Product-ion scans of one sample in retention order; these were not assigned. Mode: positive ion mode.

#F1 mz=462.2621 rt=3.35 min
strong (>30%): 462.264 208.068 317.176 439.107 119.087 337.171 231.067 345.034 140.064 288.884 273.064 444.124 116.986 222.937 257.174 94.075 221.014 314.123 364.132 304.100 365.940 126.024 145.022 146.997 214.123 433.987 160.118 199.146 278.211 453.436 456.734 315.177 417.996 135.116 144.088 193.063

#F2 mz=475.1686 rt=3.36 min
strong (>30%): 299.136
medium (5-30%): 475.170 300.139 225.100 257.123 159.076 212.128 417.485 240.120 344.173 272.148 271.141 427.970 464.470 193.053 212.167 470.069 297.114
weak (<5%): 375.101 237.007 241.136 300.097 458.951 401.323 168.091 299.052 331.209 389.140 453.980 156.023 182.078 216.938 254.116 344.092 428.681 449.046

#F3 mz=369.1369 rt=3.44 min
strong (>30%): 229.921 369.137 133.100 349.005 265.940 111.877 287.286 307.994 323.007 140.071 161.121 163.020 175.034 228.185 254.920 199.024 228.904 333.220 351.803 359.236 117.067 210.914 235.954 357.424 367.211 269.128 339.002

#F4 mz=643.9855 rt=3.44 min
strong (>30%): 602.022 641.001
medium (5-30%): 582.020 641.999 126.023 285.948 641.506 314.899 522.096 265.934 367.890 433.011 592.271 641.244 552.072 600.388 126.055 348.857 374.114 191.065 233.008 346.101 386.233 596.451 581.959 561.604 223.100 346.205 593.094 605.127 175.070 215.183 389.221 300.919 331.070 339.219

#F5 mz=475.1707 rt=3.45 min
strong (>30%): 299.137 475.172
medium (5-30%): 300.140 211.126 187.810 472.860 239.120 176.946 203.128 276.048 183.094 197.106 225.098 456.275 461.388 473.105 282.148 456.213 196.049 285.037 396.999 423.498 99.989 167.021 454.007 132.103 251.069 296.094 325.039
weak (<5%): 224.093 241.063 157.093 238.044 303.157 383.996 423.947

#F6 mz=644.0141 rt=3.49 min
strong (>30%): 644.008
medium (5-30%): 641.003 641.501 602.030 603.027 498.254 363.150 479.259 572.294 101.993 229.058 498.495 500.982 640.926 303.097 428.446 253.137 435.980 475.459 566.460 622.035 635.153
weak (<5%): 163.120 395.235 297.120 477.955 170.095 209.970 247.931 367.155 415.347 196.108 383.798 457.026 484.891 604.006

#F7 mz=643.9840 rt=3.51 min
strong (>30%): 641.001 602.027
medium (5-30%): 640.958 622.017 192.045 641.509 296.929 512.069 441.144 639.994 424.052 634.881 496.995 316.990 247.934 293.071 527.966 559.022 208.054 452.919 583.040 158.027 205.156 365.040 393.977 415.959 247.983 267.065 491.589 501.123 288.044 350.664 245.070 271.138 310.932 373.225

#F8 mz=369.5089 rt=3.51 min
strong (>30%): 349.002 348.009 245.936 308.000 350.998 120.973 247.911 286.992 250.969 352.957 360.010 333.958 274.940 209.949 233.972 191.963 229.923 268.945 350.015 227.923
medium (5-30%): 339.008 289.089 339.746 252.912 321.963

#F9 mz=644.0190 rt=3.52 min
strong (>30%): 644.011
medium (5-30%): 641.000 602.030 622.034 641.508
weak (<5%): 556.103 191.958 331.219 332.205 617.955 630.840 641.982 551.961 582.012 642.267 503.272 128.107 183.066 296.963 517.999 150.047 322.151 416.794 542.646 563.891 635.868 389.036 290.939 387.427 543.027 85.029 397.077 407.005 210.919 495.161 492.942

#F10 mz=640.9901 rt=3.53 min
strong (>30%): 640.997 602.029
medium (5-30%): 246.912 556.944 478.777 403.128 208.123 591.332 285.707 358.989 571.842 159.000 271.166 351.964 466.196 508.771 531.831 120.996 148.003 172.130 332.016 639.248 439.147 228.093 299.980 484.227 541.046 393.966 618.156 638.797 174.054 563.194 617.767 296.937 553.223 585.629

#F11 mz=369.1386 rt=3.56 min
strong (>30%): 247.928 212.911 323.083 360.003 229.917 328.688 339.009 249.141 258.079 136.992 248.913 221.237 194.122 245.930 350.998 318.000 217.027 288.113 316.955 270.917 293.022 336.947 338.079 281.091 331.961 350.950 357.992 249.957 286.200 349.994

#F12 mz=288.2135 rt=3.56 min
strong (>30%): 288.216
medium (5-30%): 85.030 145.121 86.033 266.901 283.084 229.140
weak (<5%): 114.039 84.071 265.023 265.131 248.947 236.948 144.101 168.066 174.957 183.062 231.070 139.002 131.971 203.086 245.879 265.069 266.861 202.009 261.012 283.869 144.953 163.002 237.027 286.161

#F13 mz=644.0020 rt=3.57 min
strong (>30%): 644.010
medium (5-30%): 641.000 602.028 641.534 553.996 199.049 641.467 411.976 229.155 603.026 285.177 415.082 267.217 282.053 207.066 351.055 416.315 499.128
weak (<5%): 86.101 310.142 373.959 384.140 540.001 269.128 422.008 231.176 641.396 562.018 465.200 471.271 312.044 583.010 172.085 186.956 226.908 317.131

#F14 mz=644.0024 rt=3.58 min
strong (>30%): 641.010 602.025
medium (5-30%): 416.999 603.030 521.017 307.002 525.139 347.088 636.949 195.115 433.329 184.972 581.938 145.047 350.059 162.051 452.344 613.562 642.016 515.422 526.239 115.052 504.127 586.729 642.299 230.986 298.980 376.902 590.104 622.034 185.979 190.065 380.168 445.191 484.100 517.596

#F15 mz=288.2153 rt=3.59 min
strong (>30%): 288.213 85.029
medium (5-30%): 229.138 230.144 128.116 125.126 259.149 169.078 126.091 265.999 147.073 241.123 119.082 229.213 266.078 271.196
weak (<5%): 129.135 268.092 81.074 154.997 272.164 283.090 283.043 127.096 84.047 144.106 161.010 192.101 231.148 237.082 281.226 112.992 220.019

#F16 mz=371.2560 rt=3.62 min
strong (>30%): 353.246 371.250 349.005
medium (5-30%): 348.002 229.916 350.010 354.251 247.930 143.079 121.065 357.999 335.236 197.131 348.742 287.205 155.098 253.186 297.988 245.156 213.160 321.947 212.910 252.185 329.678 349.241 320.002 353.327 369.300

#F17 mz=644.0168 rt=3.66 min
strong (>30%): 644.013
medium (5-30%): 641.004 602.037 602.010 641.503 346.300
weak (<5%): 423.120 517.999 607.272 185.137 630.455 197.110 630.121 165.873 366.217 498.045 177.088 588.611 454.007 599.126 246.921 362.294 471.553 589.202 139.023 464.723 186.966 408.137 290.097 397.086 476.981 617.297 223.962 404.043 596.330 616.991

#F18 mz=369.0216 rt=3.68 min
strong (>30%): 348.010 353.237 331.951 230.966 334.681 147.113 288.936 240.135 229.916 317.934 339.232 348.971 140.065 84.957 299.140 306.990 311.236 349.011 350.009 190.969 266.957 338.994

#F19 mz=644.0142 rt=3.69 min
strong (>30%): 644.008
medium (5-30%): 640.999 602.019 595.956 634.907 162.105 474.389 622.193 268.000 485.168 146.057 325.244 353.136 641.435 193.084 239.112
weak (<5%): 406.149 430.093 451.121 476.262 532.586 561.899 308.846 389.204 486.190 255.088 413.304 544.330 188.005 237.101 256.164 282.032 421.207 169.950 194.112 540.011

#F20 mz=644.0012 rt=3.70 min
strong (>30%): 602.032 641.007 641.507 520.247 517.989 521.236 311.941 351.678 410.825
medium (5-30%): 529.203 273.141 471.028 640.858 167.017 503.233 540.262 602.858 610.267 505.255 404.049 559.630 562.300 293.989 486.276 517.338 531.768 567.441 327.032 361.113 581.051 377.152 400.975 541.978 628.354 278.046 604.026

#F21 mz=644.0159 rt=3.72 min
strong (>30%): 644.009
medium (5-30%): 641.003 641.505 602.018 622.041 582.010 503.235 614.898 641.215 287.942 641.257 539.997 541.986 542.431
weak (<5%): 309.129 201.164 267.937 310.917 504.851 249.099 134.074 254.790 417.040 503.298 619.282 625.171 642.246 185.950 389.080 528.188 638.533 78.923 160.130 239.143 474.166 569.189

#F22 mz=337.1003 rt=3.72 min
strong (>30%): 337.100
medium (5-30%): 331.217 330.927 277.131 116.070 251.181 243.169 291.132 317.664
weak (<5%): 285.279 322.086 330.197 110.096 160.998 298.930 264.131 284.975 276.207 310.885

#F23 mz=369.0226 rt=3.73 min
strong (>30%): 247.932 243.936 358.015 119.083 353.741 294.940 355.965 319.713 338.709 138.045 266.979 303.710 84.964 296.966 357.382 229.140 202.990 217.092 221.030 228.905 335.180 227.121 348.007 312.919 215.009 318.702

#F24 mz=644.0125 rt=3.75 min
strong (>30%): 644.009
medium (5-30%): 602.018 641.021 641.494 363.098 465.239 318.044 640.373
weak (<5%): 641.698 291.916 433.324 641.536 544.278 327.006 485.202 534.130 537.720 281.250 442.013 164.961 502.228 306.094 390.060 325.080 189.125 189.168 195.951 477.950 621.581 628.261 201.161 312.244 349.028 349.385 582.024 158.968

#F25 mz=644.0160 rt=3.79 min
strong (>30%): 644.014
medium (5-30%): 640.995 641.510 602.030 397.309 177.056 637.974 609.279 332.934
weak (<5%): 379.277 554.242 582.018 608.504 215.130 359.842 617.932 642.223 200.151 229.189 246.925 600.390 299.250 518.023 548.287 562.015 641.277 615.233 640.197 559.049 600.037 582.847 642.018 330.985 253.128 259.110 259.156

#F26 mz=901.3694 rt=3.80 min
strong (>30%): 901.372
medium (5-30%): 622.032 771.748 324.075 367.166 794.554 682.562 709.314 899.363 560.181
weak (<5%): 507.115 821.254 590.532 83.084 325.112 399.059 675.157 314.120 481.025 516.569 752.773 882.800 145.098 445.045 815.482 897.124 899.510 594.175 595.205 623.115 631.531 191.191 202.076 458.129 808.476 287.100

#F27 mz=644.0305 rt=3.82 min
strong (>30%): 641.007 351.129
medium (5-30%): 602.031 616.301 180.004 637.981 372.085 435.170 503.245 101.032 625.268 281.223 622.053 290.863 330.984 502.251 641.516 571.172 582.747 642.375 130.081 641.208 539.174 513.250 515.010 640.949 397.311 477.987 487.032 537.654 293.107 456.964 466.206 199.971 281.140 331.172

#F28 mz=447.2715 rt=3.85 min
strong (>30%): 447.271
medium (5-30%): 122.064 341.244 147.043 211.065 149.053 393.945 367.149 181.085 198.095 272.058 291.053 324.172 395.991 129.105 379.128 124.987 419.693 151.109 164.081 165.119 229.119 130.051
weak (<5%): 273.119 372.823 420.951 182.100 275.092 384.902 415.986 177.128 193.013 280.127 289.061 311.092 364.068

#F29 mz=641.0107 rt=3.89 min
strong (>30%): 641.011 602.019
medium (5-30%): 623.042 433.458 639.166 415.319 167.122 562.026 414.191 609.853 469.185 638.670 391.086 572.940 176.146 423.024 502.230 185.020 337.202 362.033 145.098 356.158 357.233 433.327 156.111 391.191 464.283 470.285 498.571 271.058 297.107 438.040 194.958 257.217 288.143 399.806

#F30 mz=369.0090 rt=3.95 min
strong (>30%): 360.013 348.003 355.952 276.986 335.190 297.988 267.940 336.682 278.978 287.991 254.914 339.681 299.000 127.151 143.994 227.012 348.341 284.999 317.712 360.123 163.113 228.120 313.951 142.009 308.772 248.145 320.147 340.980 311.947

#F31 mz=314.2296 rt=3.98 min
strong (>30%): 314.230 85.030
medium (5-30%): 149.056 154.136 193.865 190.197 133.107 179.001 229.071 291.100 189.093 287.098 249.098 147.074 208.920 248.902 259.933
weak (<5%): 215.021 93.069 255.143 284.920 153.127 208.127 263.074 256.164 208.800 253.141 167.812

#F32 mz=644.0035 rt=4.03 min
strong (>30%): 602.024 640.972 560.888 434.331
medium (5-30%): 534.525 642.371 195.113 642.020 562.901 147.041 464.001 169.100 455.073 271.008 349.012 469.064 81.073 389.088 500.944 513.049 518.006 522.219 622.231 625.007 194.988 235.024 342.068 415.310 585.177 624.919 177.050 187.148 298.035 355.101 575.152 609.299

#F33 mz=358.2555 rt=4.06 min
strong (>30%): 358.256
medium (5-30%): 115.074 335.664 276.993 85.030 212.966 95.085 356.289 356.226 93.072 180.957 316.005 270.960 201.124 331.215 337.201 225.057 295.058 338.199 137.133 241.199 331.110 340.208 341.242 81.070 339.263 339.308 117.072 317.217 337.000 182.104 193.035 157.099 227.139 239.080 263.238

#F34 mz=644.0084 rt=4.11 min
strong (>30%): 644.011
medium (5-30%): 641.005 602.027 641.506 505.808 506.061 575.430 229.001 280.176 622.014 424.068 466.111
weak (<5%): 429.855 520.000 640.436 239.112 184.121 329.954 430.307 539.996 244.926 277.058 351.963 459.242 623.311 370.170 470.269 332.948 433.324 587.332 598.207 617.972 176.900 204.090 642.486 151.078

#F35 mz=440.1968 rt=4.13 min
strong (>30%): 177.052
medium (5-30%): 308.065 309.072 178.055 145.028 351.086 177.014 412.161 413.215 313.205 432.698
weak (<5%): 323.669 305.169 234.076 259.207 158.932 437.331 327.072 422.151 293.044 418.709 102.051 365.832 382.097 146.031 175.108 179.055 199.092 228.106 317.209 426.741 250.069 352.180 420.069 414.922 423.270

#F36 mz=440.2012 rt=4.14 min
strong (>30%): 177.054 145.030 178.060
medium (5-30%): 177.017 213.161 351.095 308.068 265.027 399.486 117.029 265.157 342.126 419.795 113.091 223.102 291.124 373.256 419.513 139.043 276.068 390.763 89.039 255.177 291.064 332.006 380.658 195.008 197.131 257.151 264.920 339.218 401.025 417.712 421.713 423.310 151.069

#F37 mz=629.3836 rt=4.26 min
strong (>30%): 399.327 593.374 381.310 417.332 575.354 400.323 343.268 557.352
medium (5-30%): 576.361 382.322 577.368 241.189 397.307 363.299 195.114 611.379 558.352 453.345 325.252 255.212 379.294 401.217 594.374 253.194 418.335 595.388 299.229 414.307 201.160 213.160 436.352 286.106 556.562 591.003 267.128 299.139

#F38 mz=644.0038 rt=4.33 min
strong (>30%): 644.010
medium (5-30%): 602.029 640.993 413.287 642.304 410.096 602.131 618.197 327.131 469.006 99.988 175.107 415.266 491.166 163.073 354.865 622.009 641.443 299.155 337.079 560.234 581.468 641.493
weak (<5%): 316.165 417.443 415.097 640.350 81.034 274.973 434.212 475.992 275.845 433.323 520.242 573.178 212.909

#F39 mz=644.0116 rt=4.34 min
strong (>30%): 644.013
medium (5-30%): 641.010 602.033
weak (<5%): 325.100 273.126 456.980 470.486 151.074 385.291 619.972 85.026 195.126 319.155 417.039 547.092 566.205 573.984 138.057 204.105 542.005 640.703 640.928 224.104 288.856 327.082 599.210 623.045 641.493 265.252 363.083 421.058 487.363 642.262 174.054 554.194 617.743

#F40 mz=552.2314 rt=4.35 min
strong (>30%): 529.211 511.196 413.237
medium (5-30%): 531.220 395.234 493.184 414.239 419.651 449.213 160.003 275.231 433.257 415.011 464.065 516.263 102.068 550.269 217.197 447.329 509.035 552.232 431.236 142.936 530.184 251.003 268.131 530.231 396.237 409.019 313.201 429.245 493.124 470.061 494.199 512.258 524.321

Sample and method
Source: Homo sapiens
MS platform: impact
Study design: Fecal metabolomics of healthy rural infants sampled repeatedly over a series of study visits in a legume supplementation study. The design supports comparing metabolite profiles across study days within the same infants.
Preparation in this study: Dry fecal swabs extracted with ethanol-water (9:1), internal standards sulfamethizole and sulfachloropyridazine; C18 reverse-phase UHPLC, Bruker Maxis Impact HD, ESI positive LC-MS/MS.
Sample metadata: method: C18 reverse phase, ESI positive, Maxis Impact HD; material: feces; extract: ethanol-water (9:1); clinical group: healthy; time: day 18
Dataset: Malawi Legume Study
